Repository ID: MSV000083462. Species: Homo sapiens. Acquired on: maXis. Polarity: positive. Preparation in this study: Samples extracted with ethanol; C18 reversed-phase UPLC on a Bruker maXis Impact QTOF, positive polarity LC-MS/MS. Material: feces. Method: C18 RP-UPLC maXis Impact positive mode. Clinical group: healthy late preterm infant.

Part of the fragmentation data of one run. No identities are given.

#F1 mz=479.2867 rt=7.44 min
89.062 ... 11
133.089 ... 14
137.003 ... 49
191.015 ... 16
200.998 ... 11
219.010 ... 100
220.013 ... 10
237.021 ... 10
293.086 ... 8
349.149 ... 8

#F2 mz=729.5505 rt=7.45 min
85.104 ... 13
87.047 ... 10
89.062 ... 59
117.094 ... 11
133.089 ... 100
134.091 ... 10
177.116 ... 51
183.215 ... 18
221.144 ... 12
271.268 ... 10

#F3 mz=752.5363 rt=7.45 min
751.534 ... 100
752.537 ... 38

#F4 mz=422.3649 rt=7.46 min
71.089 ... 17
85.104 ... 44
89.063 ... 84
133.090 ... 72
140.045 ... 17
152.997 ... 50
162.983 ... 38
180.994 ... 100
199.004 ... 18
239.154 ... 20

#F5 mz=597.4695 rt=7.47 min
71.089 ... 12
85.104 ... 15
89.062 ... 76
113.135 ... 6
117.093 ... 7
133.089 ... 100
134.093 ... 6
177.116 ... 40
178.119 ... 6
183.215 ... 11

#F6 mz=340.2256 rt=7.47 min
105.036 ... 40
161.069 ... 17
163.078 ... 32
207.059 ... 26
233.075 ... 18
251.086 ... 30
277.102 ... 24
280.270 ... 35
298.281 ... 65
340.227 ... 100

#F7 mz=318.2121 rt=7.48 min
149.064 ... 28
150.067 ... 24
161.068 ... 19
181.042 ... 14
183.082 ... 18
207.058 ... 32
233.075 ... 23
251.086 ... 41
277.104 ... 32
318.214 ... 100

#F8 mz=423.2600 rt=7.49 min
134.987 ... 11
152.998 ... 46
154.002 ... 2
162.983 ... 34
163.986 ... 2
180.994 ... 100
181.997 ... 4
199.005 ... 16
237.058 ... 4
255.069 ... 1

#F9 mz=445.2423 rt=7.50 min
177.033 ... 1
179.072 ... 6
259.040 ... 5
315.104 ... 6
333.115 ... 4
343.171 ... 1
389.178 ... 8
390.182 ... 1
443.344 ... 100
445.242 ... 17

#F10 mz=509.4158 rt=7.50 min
71.088 ... 10
85.104 ... 23
89.063 ... 86
131.074 ... 11
133.089 ... 94
177.116 ... 35
296.199 ... 100
296.702 ... 34
327.210 ... 10
341.312 ... 46

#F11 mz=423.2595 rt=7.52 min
134.987 ... 12
152.998 ... 49
154.002 ... 2
162.983 ... 36
163.987 ... 1
180.994 ... 100
181.997 ... 4
199.005 ... 16
237.057 ... 4
311.131 ... 1

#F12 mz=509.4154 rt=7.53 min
71.089 ... 13
85.104 ... 19
89.063 ... 100
133.089 ... 99
177.116 ... 35
296.199 ... 48
296.700 ... 14
341.313 ... 68
342.316 ... 13
507.321 ... 14

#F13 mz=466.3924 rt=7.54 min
71.089 ... 10
85.104 ... 25
89.062 ... 100
133.089 ... 95
152.998 ... 8
177.116 ... 32
180.994 ... 34
199.004 ... 9
252.171 ... 18
283.181 ... 16

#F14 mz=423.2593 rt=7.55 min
89.062 ... 4
133.088 ... 2
134.987 ... 11
152.998 ... 52
154.001 ... 2
162.983 ... 36
180.993 ... 100
181.997 ... 5
199.004 ... 17
237.056 ... 4

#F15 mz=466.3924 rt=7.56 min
71.089 ... 8
85.104 ... 21
89.062 ... 100
133.089 ... 82
177.114 ... 22
180.993 ... 8
195.128 ... 6
239.153 ... 6
252.170 ... 6
283.181 ... 13

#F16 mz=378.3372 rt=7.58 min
71.090 ... 22
83.088 ... 6
85.104 ... 33
89.062 ... 100
107.077 ... 6
133.089 ... 81
151.099 ... 18
177.116 ... 8
195.126 ... 39
196.133 ... 7

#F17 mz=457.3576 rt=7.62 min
189.168 ... 5
207.178 ... 12
215.148 ... 2
229.163 ... 11
233.158 ... 9
247.174 ... 5
399.314 ... 3
437.346 ... 7
455.358 ... 7
457.357 ... 100

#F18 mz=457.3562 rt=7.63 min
189.168 ... 4
207.178 ... 9
229.164 ... 10
233.158 ... 6
247.174 ... 3
399.315 ... 2
437.352 ... 6
438.354 ... 2
455.353 ... 5
457.358 ... 100

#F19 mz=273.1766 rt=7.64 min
112.031 ... 26
131.005 ... 30
131.039 ... 31
140.044 ... 100
149.016 ... 37
149.049 ... 31
181.041 ... 23
207.058 ... 34
223.053 ... 27
251.086 ... 30

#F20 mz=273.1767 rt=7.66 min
112.031 ... 29
131.005 ... 35
131.038 ... 22
140.044 ... 100
149.016 ... 40
149.049 ... 35
163.030 ... 16
207.058 ... 14
223.052 ... 38
251.085 ... 16

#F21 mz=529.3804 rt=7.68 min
89.062 ... 5
133.089 ... 6
140.045 ... 2
177.115 ... 2
273.177 ... 2
327.205 ... 1
526.355 ... 2
526.853 ... 2
527.365 ... 4
529.381 ... 100

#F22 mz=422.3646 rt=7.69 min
85.104 ... 24
89.062 ... 74
133.088 ... 51
140.047 ... 13
152.998 ... 50
162.983 ... 33
177.118 ... 24
180.993 ... 100
195.125 ... 17
239.153 ... 20

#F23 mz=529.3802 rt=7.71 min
89.062 ... 3
133.089 ... 4
140.044 ... 1
149.050 ... 1
177.116 ... 1
273.177 ... 1
327.209 ... 1
526.356 ... 1
527.364 ... 3
529.381 ... 100

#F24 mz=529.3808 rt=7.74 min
89.062 ... 3
133.089 ... 3
140.044 ... 1
149.050 ... 1
177.115 ... 1
245.104 ... 1
273.177 ... 2
279.081 ... 1
327.206 ... 1
529.380 ... 100

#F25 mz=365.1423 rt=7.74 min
105.038 ... 9
151.099 ... 5
243.107 ... 10
365.142 ... 100

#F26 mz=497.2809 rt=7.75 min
89.062 ... 12
133.087 ... 18
177.118 ... 7
283.180 ... 12
295.052 ... 4
395.212 ... 5
441.215 ... 9
442.223 ... 6
495.334 ... 8
497.281 ... 100

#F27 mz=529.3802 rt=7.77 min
89.062 ... 2
133.089 ... 3
140.044 ... 1
149.049 ... 1
177.115 ... 1
273.176 ... 1
279.081 ... 1
327.208 ... 1
527.365 ... 1
529.381 ... 100

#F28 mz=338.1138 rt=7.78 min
95.090 ... 24
98.978 ... 63
133.102 ... 24
158.999 ... 55
159.049 ... 44
177.011 ... 62
205.079 ... 63
338.114 ... 100

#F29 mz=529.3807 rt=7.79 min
89.061 ... 1
133.089 ... 2
140.045 ... 1
177.116 ... 1
245.103 ... 1
273.176 ... 1
526.353 ... 1
527.365 ... 1
529.380 ... 100

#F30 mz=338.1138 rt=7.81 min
98.979 ... 77
116.989 ... 42
133.104 ... 27
134.999 ... 39
145.104 ... 36
159.000 ... 59
159.124 ... 38
177.011 ... 61
205.079 ... 35
338.113 ... 100

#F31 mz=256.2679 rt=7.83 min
88.079 ... 6
95.091 ... 3
102.094 ... 13
116.110 ... 6
131.003 ... 6
149.014 ... 8
181.042 ... 4
205.041 ... 3
223.052 ... 8
256.268 ... 100

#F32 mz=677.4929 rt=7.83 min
133.089 ... 2
177.115 ... 1
283.267 ... 4
284.270 ... 1
337.110 ... 13
338.116 ... 2
365.141 ... 25
366.145 ... 4
675.458 ... 1
677.493 ... 100

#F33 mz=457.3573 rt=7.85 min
95.087 ... 1
145.103 ... 1
149.136 ... 1
153.093 ... 1
189.167 ... 1
205.165 ... 1
234.163 ... 1
454.332 ... 3
455.341 ... 34
457.358 ... 100

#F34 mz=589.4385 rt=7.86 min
223.052 ... 1
279.079 ... 1
409.352 ... 1
410.360 ... 1
585.410 ... 1
586.316 ... 1
586.411 ... 14
587.418 ... 7
589.438 ... 100

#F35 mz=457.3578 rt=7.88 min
153.094 ... 1
233.159 ... 1
454.329 ... 1
455.247 ... 1
455.341 ... 26
457.358 ... 100

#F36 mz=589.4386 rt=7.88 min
223.051 ... 1
261.068 ... 1
279.080 ... 2
283.272 ... 1
409.353 ... 1
529.384 ... 1
585.404 ... 1
586.411 ... 21
587.419 ... 11
589.439 ... 100

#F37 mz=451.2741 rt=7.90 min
81.073 ... 5
89.062 ... 11
95.088 ... 4
133.089 ... 9
205.162 ... 4
233.156 ... 6
341.312 ... 8
383.335 ... 6
395.209 ... 10
451.274 ... 100

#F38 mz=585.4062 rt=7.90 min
89.062 ... 2
133.089 ... 4
177.116 ... 2
270.320 ... 1
283.268 ... 2
301.130 ... 1
371.236 ... 1
567.457 ... 1
583.390 ... 19
585.407 ... 100

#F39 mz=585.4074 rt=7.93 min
89.062 ... 1
133.089 ... 2
177.114 ... 1
283.268 ... 2
301.132 ... 1
583.391 ... 15
585.407 ... 100

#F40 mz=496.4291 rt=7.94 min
89.062 ... 94
133.089 ... 100
177.114 ... 50
283.180 ... 38
322.347 ... 36
341.309 ... 32
439.199 ... 15
479.401 ... 17
493.352 ... 28
494.354 ... 24

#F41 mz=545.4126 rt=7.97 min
129.057 ... 2
131.072 ... 4
149.086 ... 1
283.270 ... 2
284.273 ... 1
313.203 ... 2
337.110 ... 1
389.256 ... 2
543.395 ... 23
545.411 ... 100

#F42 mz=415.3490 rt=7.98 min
75.047 ... 3
81.074 ... 5
83.089 ... 3
95.088 ... 14
97.103 ... 4
109.103 ... 10
123.119 ... 4
131.073 ... 4
137.135 ... 3
413.331 ... 100

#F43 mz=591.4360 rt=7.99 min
393.358 ... 2
411.369 ... 100
412.373 ... 31
413.376 ... 4
429.380 ... 3
430.383 ... 1
588.418 ... 1
589.439 ... 30
591.444 ... 3

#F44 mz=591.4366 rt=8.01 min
81.073 ... 1
393.357 ... 1
411.369 ... 100
412.373 ... 31
413.376 ... 5
429.380 ... 3
588.418 ... 1
589.438 ... 13

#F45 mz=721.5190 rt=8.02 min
133.090 ... 1
177.115 ... 1
184.076 ... 3
283.268 ... 6
284.273 ... 2
577.528 ... 1
718.500 ... 1
719.444 ... 2
719.494 ... 1
721.520 ... 100

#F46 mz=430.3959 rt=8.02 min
95.088 ... 3
109.103 ... 5
311.300 ... 100
312.304 ... 22
341.311 ... 23
381.321 ... 5
382.326 ... 3
427.342 ... 9
428.346 ... 6
430.395 ... 9

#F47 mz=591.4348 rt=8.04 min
81.070 ... 1
393.356 ... 2
411.369 ... 100
412.373 ... 32
413.376 ... 6
429.379 ... 4
430.384 ... 1
588.424 ... 3
589.439 ... 18
591.440 ... 2

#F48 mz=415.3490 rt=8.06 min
75.048 ... 8
81.073 ... 11
95.088 ... 21
97.104 ... 9
109.103 ... 15
123.120 ... 8
137.135 ... 7
249.262 ... 5
341.309 ... 6
413.331 ... 100

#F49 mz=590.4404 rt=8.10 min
133.087 ... 3
283.267 ... 3
317.174 ... 3
393.358 ... 3
395.375 ... 3
411.369 ... 13
412.373 ... 4
587.415 ... 46
588.421 ... 14
590.442 ... 100

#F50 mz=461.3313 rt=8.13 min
109.102 ... 2
121.106 ... 2
293.141 ... 2
422.362 ... 4
440.369 ... 2
457.364 ... 2
458.266 ... 2
458.361 ... 100
459.364 ... 28
461.330 ... 46

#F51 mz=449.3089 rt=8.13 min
89.064 ... 5
95.087 ... 6
121.105 ... 5
133.087 ... 6
171.137 ... 4
341.312 ... 13
417.346 ... 4
435.367 ... 5
447.312 ... 5
449.310 ... 100

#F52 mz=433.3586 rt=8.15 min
81.072 ... 5
95.088 ... 12
97.103 ... 5
109.104 ... 8
123.119 ... 10
137.134 ... 4
311.297 ... 9
312.301 ... 4
341.311 ... 100
342.312 ... 20

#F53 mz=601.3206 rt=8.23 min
179.070 ... 10
259.038 ... 13
315.102 ... 35
316.106 ... 5
471.183 ... 10
499.252 ... 9
501.266 ... 5
527.246 ... 15
545.257 ... 17
601.321 ... 100

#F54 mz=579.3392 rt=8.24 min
180.993 ... 48
199.003 ... 9
216.992 ... 7
219.009 ... 8
235.004 ... 35
237.055 ... 9
244.988 ... 19
262.999 ... 100
264.003 ... 7
319.063 ... 14

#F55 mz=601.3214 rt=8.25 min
179.071 ... 15
259.038 ... 16
315.102 ... 41
316.105 ... 6
471.182 ... 10
499.251 ... 12
527.247 ... 17
545.258 ... 18
546.261 ... 5
601.321 ... 100

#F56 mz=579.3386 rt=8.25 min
162.982 ... 8
180.993 ... 47
199.004 ... 11
219.009 ... 9
235.004 ... 35
237.056 ... 8
244.989 ... 19
262.999 ... 100
264.003 ... 9
319.063 ... 14

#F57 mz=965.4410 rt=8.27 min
133.088 ... 3
177.115 ... 2
285.016 ... 1
355.076 ... 9
356.076 ... 10
357.073 ... 10
358.073 ... 4
961.481 ... 1
962.484 ... 3
965.440 ... 100

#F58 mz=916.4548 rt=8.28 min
89.062 ... 6
133.088 ... 14
147.049 ... 7
355.075 ... 97
356.077 ... 32
357.073 ... 20
601.321 ... 100
602.323 ... 31
603.328 ... 7
916.456 ... 11

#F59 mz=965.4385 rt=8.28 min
133.088 ... 4
355.074 ... 7
356.075 ... 12
357.072 ... 10
358.074 ... 3
511.371 ... 2
601.320 ... 2
961.487 ... 2
962.484 ... 2
965.439 ... 100

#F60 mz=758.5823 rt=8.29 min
89.062 ... 6
133.088 ... 9
144.080 ... 3
177.116 ... 4
184.076 ... 100
185.080 ... 7
188.108 ... 2
283.267 ... 3
311.300 ... 4
758.582 ... 9

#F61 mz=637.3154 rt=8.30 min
147.119 ... 7
337.029 ... 27
393.093 ... 35
394.097 ... 6
469.126 ... 5
525.189 ... 29
526.191 ... 9
581.253 ... 100
582.256 ... 33
637.316 ... 36

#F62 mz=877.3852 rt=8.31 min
133.089 ... 2
147.050 ... 1
285.016 ... 1
355.075 ... 6
356.076 ... 8
357.073 ... 9
358.074 ... 3
359.072 ... 1
874.428 ... 1
877.385 ... 100

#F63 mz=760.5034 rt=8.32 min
89.061 ... 5
133.088 ... 7
144.080 ... 5
166.094 ... 6
177.115 ... 6
184.076 ... 99
185.080 ... 6
758.523 ... 4
758.582 ... 8
760.501 ... 100

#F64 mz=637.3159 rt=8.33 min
147.119 ... 9
337.030 ... 28
393.092 ... 38
394.097 ... 6
469.125 ... 7
525.189 ... 31
526.193 ... 10
581.252 ... 100
582.255 ... 32
637.316 ... 34

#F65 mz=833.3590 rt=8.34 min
89.062 ... 1
133.088 ... 1
147.051 ... 1
285.013 ... 1
355.076 ... 5
356.076 ... 7
357.074 ... 9
358.074 ... 3
359.073 ... 1
833.359 ... 100

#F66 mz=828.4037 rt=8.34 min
89.062 ... 5
133.089 ... 9
147.050 ... 12
285.014 ... 9
355.076 ... 100
356.076 ... 35
357.074 ... 23
358.073 ... 5
373.085 ... 6
828.403 ... 7

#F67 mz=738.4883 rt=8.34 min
89.062 ... 7
133.089 ... 8
144.080 ... 5
177.115 ... 5
184.077 ... 8
355.075 ... 16
556.466 ... 4
735.537 ... 8
736.535 ... 5
738.488 ... 100

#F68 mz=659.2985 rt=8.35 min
89.063 ... 3
133.089 ... 3
177.118 ... 3
496.448 ... 3
583.255 ... 6
639.316 ... 2
656.461 ... 3
657.467 ... 25
659.299 ... 100

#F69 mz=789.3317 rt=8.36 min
147.050 ... 2
184.077 ... 1
285.014 ... 1
287.013 ... 1
355.076 ... 3
356.077 ... 5
357.074 ... 8
358.075 ... 3
359.072 ... 1
789.333 ... 100

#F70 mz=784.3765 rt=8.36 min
133.089 ... 9
147.050 ... 15
184.077 ... 16
191.077 ... 5
285.014 ... 9
355.076 ... 100
356.076 ... 36
357.074 ... 21
358.073 ... 4
373.087 ... 6

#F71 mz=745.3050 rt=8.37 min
133.088 ... 1
147.050 ... 1
285.014 ... 1
287.013 ... 1
355.076 ... 2
356.076 ... 3
357.074 ... 8
358.074 ... 3
359.071 ... 1
745.305 ... 100

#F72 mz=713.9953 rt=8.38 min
89.062 ... 69
133.088 ... 100
144.081 ... 48
166.093 ... 42
177.115 ... 73
221.141 ... 23
283.266 ... 27
311.299 ... 30
333.192 ... 21
377.214 ... 20

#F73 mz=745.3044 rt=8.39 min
133.089 ... 1
147.050 ... 1
285.013 ... 1
287.012 ... 1
355.074 ... 2
356.076 ... 3
357.074 ... 7
358.074 ... 2
359.073 ... 1
745.305 ... 100

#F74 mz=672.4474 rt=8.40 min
89.062 ... 4
133.088 ... 7
144.080 ... 3
166.094 ... 3
177.115 ... 4
188.106 ... 2
311.300 ... 4
333.193 ... 2
377.220 ... 3
672.447 ... 100

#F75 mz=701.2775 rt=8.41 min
147.050 ... 1
184.076 ... 1
287.011 ... 1
355.074 ... 1
356.076 ... 1
357.074 ... 4
358.073 ... 1
359.071 ... 1
701.277 ... 100

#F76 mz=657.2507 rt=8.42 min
133.088 ... 1
311.301 ... 1
356.076 ... 1
357.073 ... 3
358.074 ... 1
657.251 ... 100

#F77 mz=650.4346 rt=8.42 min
133.088 ... 7
145.071 ... 5
177.115 ... 5
285.014 ... 6
337.110 ... 29
338.112 ... 5
355.075 ... 34
356.076 ... 8
647.480 ... 5
650.433 ... 100

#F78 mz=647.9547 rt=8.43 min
89.062 ... 33
133.088 ... 49
144.080 ... 29
166.093 ... 21
177.115 ... 33
311.300 ... 17
337.109 ... 100
355.075 ... 90
646.078 ... 31
646.407 ... 32

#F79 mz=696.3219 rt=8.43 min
145.070 ... 8
147.051 ... 15
189.098 ... 5
195.053 ... 7
285.014 ... 13
355.076 ... 100
356.076 ... 32
357.073 ... 19
373.087 ... 7
694.461 ... 36

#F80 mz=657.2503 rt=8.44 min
133.088 ... 1
311.299 ... 2
356.075 ... 1
357.074 ... 3
358.072 ... 1
628.421 ... 1
657.251 ... 100

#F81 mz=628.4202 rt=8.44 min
89.062 ... 4
133.088 ... 7
144.080 ... 4
166.094 ... 3
177.116 ... 5
188.107 ... 2
311.299 ... 4
333.192 ... 2
377.221 ... 2
628.420 ... 100

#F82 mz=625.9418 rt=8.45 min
89.062 ... 8
133.089 ... 13
144.080 ... 7
177.116 ... 7
311.299 ... 5
540.014 ... 5
541.018 ... 9
622.038 ... 24
623.041 ... 100
624.044 ... 16

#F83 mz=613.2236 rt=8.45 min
89.063 ... 1
133.090 ... 1
177.115 ... 1
287.011 ... 1
311.300 ... 3
312.303 ... 1
357.074 ... 2
358.075 ... 1
611.414 ... 1
613.224 ... 100

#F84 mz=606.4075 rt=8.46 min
89.062 ... 3
133.089 ... 5
144.080 ... 3
166.092 ... 2
177.115 ... 4
285.014 ... 2
355.075 ... 11
356.076 ... 2
603.451 ... 4
606.406 ... 100

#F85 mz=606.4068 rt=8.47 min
89.062 ... 5
133.089 ... 6
144.080 ... 3
177.116 ... 4
285.015 ... 2
355.075 ... 9
356.075 ... 2
377.220 ... 2
603.451 ... 4
606.406 ... 100

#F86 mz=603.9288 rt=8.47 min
89.062 ... 72
133.088 ... 100
144.080 ... 43
166.093 ... 30
177.115 ... 54
311.299 ... 28
355.076 ... 38
377.220 ... 21
602.046 ... 32
602.383 ... 34

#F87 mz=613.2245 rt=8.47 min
89.062 ... 1
133.089 ... 2
177.117 ... 1
311.300 ... 4
357.071 ... 2
358.072 ... 1
584.391 ... 1
610.356 ... 1
611.414 ... 3
613.224 ... 100

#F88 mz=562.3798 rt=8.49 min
89.062 ... 5
133.089 ... 5
144.080 ... 3
166.093 ... 2
177.115 ... 4
333.193 ... 2
377.221 ... 2
559.367 ... 2
559.428 ... 4
562.379 ... 100

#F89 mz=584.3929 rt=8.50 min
89.062 ... 5
133.089 ... 7
144.079 ... 3
166.094 ... 3
177.115 ... 4
188.108 ... 2
311.298 ... 3
333.195 ... 2
377.220 ... 2
584.392 ... 100

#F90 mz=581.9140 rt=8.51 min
89.062 ... 57
133.088 ... 100
144.079 ... 27
166.092 ... 22
177.115 ... 52
188.108 ... 13
221.144 ... 13
311.298 ... 26
333.192 ... 18
377.218 ... 18

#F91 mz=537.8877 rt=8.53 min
89.062 ... 67
133.088 ... 100
144.079 ... 45
166.094 ... 39
177.115 ... 63
188.106 ... 15
333.193 ... 19
377.223 ... 22
421.246 ... 20
525.299 ... 16

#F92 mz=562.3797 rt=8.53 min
89.061 ... 4
133.088 ... 7
144.079 ... 3
166.093 ... 2
177.116 ... 4
207.140 ... 2
309.283 ... 5
377.223 ... 2
559.376 ... 2
562.378 ... 100

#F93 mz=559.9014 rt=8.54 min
89.061 ... 48
133.089 ... 79
144.080 ... 35
177.115 ... 45
221.142 ... 19
309.285 ... 27
333.193 ... 21
557.411 ... 100
558.015 ... 18
558.360 ... 20

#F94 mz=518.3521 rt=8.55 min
89.062 ... 6
133.088 ... 9
144.081 ... 2
177.115 ... 5
333.192 ... 2
377.220 ... 4
515.342 ... 3
515.390 ... 3
515.845 ... 2
518.351 ... 100

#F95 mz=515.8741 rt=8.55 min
73.030 ... 14
89.062 ... 100
133.088 ... 98
144.079 ... 28
177.116 ... 53
221.142 ... 23
333.193 ... 27
377.223 ... 26
512.372 ... 34
513.379 ... 95

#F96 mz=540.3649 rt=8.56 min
89.063 ... 4
133.090 ... 8
144.080 ... 5
166.091 ... 2
177.115 ... 5
188.106 ... 1
333.192 ... 2
377.220 ... 2
537.350 ... 2
540.366 ... 100

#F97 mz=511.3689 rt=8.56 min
89.062 ... 2
133.089 ... 5
144.078 ... 1
177.111 ... 1
377.223 ... 1
421.247 ... 1
508.589 ... 1
509.273 ... 1
509.343 ... 2
511.368 ... 100

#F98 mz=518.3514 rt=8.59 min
89.061 ... 5
133.089 ... 5
144.079 ... 4
221.140 ... 3
309.283 ... 10
333.195 ... 3
377.216 ... 3
515.349 ... 3
516.357 ... 8
518.352 ... 100

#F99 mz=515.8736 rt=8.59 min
89.060 ... 24
97.105 ... 9
133.087 ... 38
177.115 ... 33
309.284 ... 18
313.275 ... 14
377.216 ... 8
421.246 ... 9
512.374 ... 40
513.376 ... 100

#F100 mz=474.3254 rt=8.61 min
89.062 ... 11
133.086 ... 8
191.179 ... 4
217.140 ... 5
309.284 ... 13
377.220 ... 5
471.317 ... 10
471.366 ... 8
471.811 ... 5
474.324 ... 100

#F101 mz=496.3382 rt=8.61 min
89.061 ... 11
95.088 ... 4
119.087 ... 4
123.118 ... 4
133.090 ... 4
177.119 ... 4
313.279 ... 6
421.254 ... 5
493.340 ... 6
496.339 ... 100

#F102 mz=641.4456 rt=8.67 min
117.094 ... 5
175.138 ... 2
186.127 ... 2
233.179 ... 1
311.299 ... 3
389.256 ... 2
447.299 ... 2
505.344 ... 2
639.462 ... 2
641.446 ... 100

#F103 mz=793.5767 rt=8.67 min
89.062 ... 1
133.089 ... 2
177.113 ... 2
184.077 ... 7
449.331 ... 1
790.525 ... 1
791.328 ... 2
791.561 ... 2
791.627 ... 1
793.576 ... 100

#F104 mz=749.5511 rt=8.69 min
133.090 ... 1
184.078 ... 2
361.283 ... 1
746.579 ... 1
747.299 ... 1
747.530 ... 2
749.551 ... 100

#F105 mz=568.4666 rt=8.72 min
102.094 ... 8
123.118 ... 17
311.301 ... 22
312.302 ... 4
368.358 ... 100
369.363 ... 24
370.361 ... 4
394.371 ... 6
565.385 ... 4
568.468 ... 27

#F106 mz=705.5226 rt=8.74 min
158.085 ... 5
184.076 ... 100
185.080 ... 6
365.140 ... 18
366.142 ... 3
524.441 ... 3
542.447 ... 20
543.453 ... 8
703.501 ... 5
705.523 ... 60

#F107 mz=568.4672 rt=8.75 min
102.093 ... 8
123.119 ... 17
149.061 ... 9
311.298 ... 23
312.304 ... 8
368.359 ... 100
369.363 ... 24
565.328 ... 4
565.379 ... 7
568.462 ... 27

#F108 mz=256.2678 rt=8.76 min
69.073 ... 6
70.068 ... 17
83.088 ... 8
84.083 ... 28
85.103 ... 5
97.105 ... 4
196.209 ... 4
238.257 ... 17
239.258 ... 3
256.267 ... 100

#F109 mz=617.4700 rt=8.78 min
331.961 ... 9
393.975 ... 19
413.984 ... 14
415.979 ... 15
455.995 ... 16
476.001 ... 22
477.996 ... 34
540.014 ... 98
558.026 ... 33
617.470 ... 100

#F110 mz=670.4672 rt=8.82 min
117.094 ... 3
175.136 ... 2
186.128 ... 2
389.256 ... 3
447.300 ... 3
505.343 ... 2
563.387 ... 2
667.454 ... 1
667.513 ... 3
670.469 ... 100

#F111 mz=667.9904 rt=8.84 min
117.093 ... 100
175.137 ... 85
186.128 ... 32
233.179 ... 35
389.260 ... 57
447.301 ... 63
505.340 ... 38
563.384 ... 31
621.442 ... 32
665.503 ... 35

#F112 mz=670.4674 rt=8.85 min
117.093 ... 4
175.137 ... 2
389.258 ... 3
407.208 ... 2
447.302 ... 2
505.344 ... 2
563.384 ... 2
621.428 ... 2
667.518 ... 2
670.468 ... 100

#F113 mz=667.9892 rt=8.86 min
117.093 ... 90
157.107 ... 42
175.136 ... 60
233.179 ... 42
389.257 ... 100
447.297 ... 75
505.343 ... 65
563.391 ... 42
621.427 ... 43
665.481 ... 37

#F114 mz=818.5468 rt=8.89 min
89.062 ... 6
133.088 ... 9
144.080 ... 5
166.093 ... 5
177.115 ... 6
184.077 ... 3
188.107 ... 4
816.068 ... 5
816.564 ... 6
818.546 ... 100

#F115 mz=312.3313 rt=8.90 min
71.052 ... 2
88.078 ... 20
105.036 ... 18
149.062 ... 44
310.317 ... 4
312.331 ... 100

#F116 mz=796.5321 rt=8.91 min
89.062 ... 5
133.088 ... 9
144.081 ... 5
166.093 ... 4
177.115 ... 5
184.077 ... 6
459.330 ... 5
794.055 ... 3
794.553 ... 5
796.532 ... 100

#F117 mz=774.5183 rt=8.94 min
89.062 ... 5
133.088 ... 7
144.080 ... 6
166.093 ... 5
177.116 ... 6
188.106 ... 2
337.110 ... 5
459.331 ... 22
460.332 ... 7
774.517 ... 100

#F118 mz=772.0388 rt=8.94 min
89.062 ... 35
133.089 ... 56
144.079 ... 23
166.094 ... 19
177.115 ... 39
184.076 ... 14
221.140 ... 13
337.110 ... 28
459.331 ... 100
460.335 ... 28
